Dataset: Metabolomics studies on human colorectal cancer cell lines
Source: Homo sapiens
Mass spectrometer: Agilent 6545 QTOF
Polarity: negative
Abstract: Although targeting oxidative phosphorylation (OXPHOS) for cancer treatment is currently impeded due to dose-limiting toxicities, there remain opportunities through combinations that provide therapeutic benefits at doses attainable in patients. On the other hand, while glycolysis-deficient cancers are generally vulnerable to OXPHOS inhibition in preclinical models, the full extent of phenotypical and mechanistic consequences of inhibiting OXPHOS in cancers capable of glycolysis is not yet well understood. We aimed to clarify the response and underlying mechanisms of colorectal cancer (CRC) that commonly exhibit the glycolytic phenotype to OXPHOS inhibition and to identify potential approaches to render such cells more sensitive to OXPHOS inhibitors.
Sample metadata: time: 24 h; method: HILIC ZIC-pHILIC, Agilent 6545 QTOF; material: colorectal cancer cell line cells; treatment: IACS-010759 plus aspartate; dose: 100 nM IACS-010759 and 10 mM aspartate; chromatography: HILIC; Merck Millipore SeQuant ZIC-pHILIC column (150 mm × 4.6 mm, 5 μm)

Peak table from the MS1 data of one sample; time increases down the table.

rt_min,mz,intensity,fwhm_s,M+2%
27.78,474.842,3.5e3,53,-
27.78,144.060,2.3e3,59,-
27.78,334.565,1.9e3,23,-
27.79,242.979,2.5e3,43,-
27.79,335.901,2.2e3,66,-
27.80,326.031,3.1e3,9,-
27.80,347.103,3.1e3,21,-
27.80,303.544,3.0e3,26,-
27.80,147.029,2.5e3,69,-
27.80,306.097,1.9e3,54,-
27.82,563.881,4.2e3,8,-
27.82,325.539,2.5e3,16,-
27.82,396.887,2.5e3,28,-
27.82,366.925,2.2e3,63,-
27.82,389.914,2.1e3,9,-
27.84,485.902,8.5e3,3,-
27.84,336.919,3.9e3,24,-
27.84,306.076,3.7e3,70,-
27.85,489.066,4.7e3,60,-
27.85,426.077,3.6e3,16,-
27.86,233.020,5.1e3,141,-
27.86,224.020,2.0e3,70,-
27.88,235.007,2.2e3,74,-
27.89,417.096,8.5e3,7,-
27.89,188.109,2.0e3,62,-
27.91,396.865,4.7e3,69,-
27.92,258.940,4.5e3,42,-
27.92,293.911,2.3e3,3,-
27.93,409.899,3.2e3,7,-
27.93,426.101,2.4e3,7,-
27.93,234.940,2.3e3,8,-
27.94,485.901,6.5e3,9,-
27.94,238.146,4.3e3,26,-
27.94,489.091,2.6e3,11,-
27.94,344.063,2.2e3,16,-
27.95,312.900,2.4e3,7,-
27.98,640.860,1.9e3,12,-
28.00,466.893,2.8e3,7,-
28.00,362.056,2.0e3,31,-
28.04,174.971,6.6e3,11,-
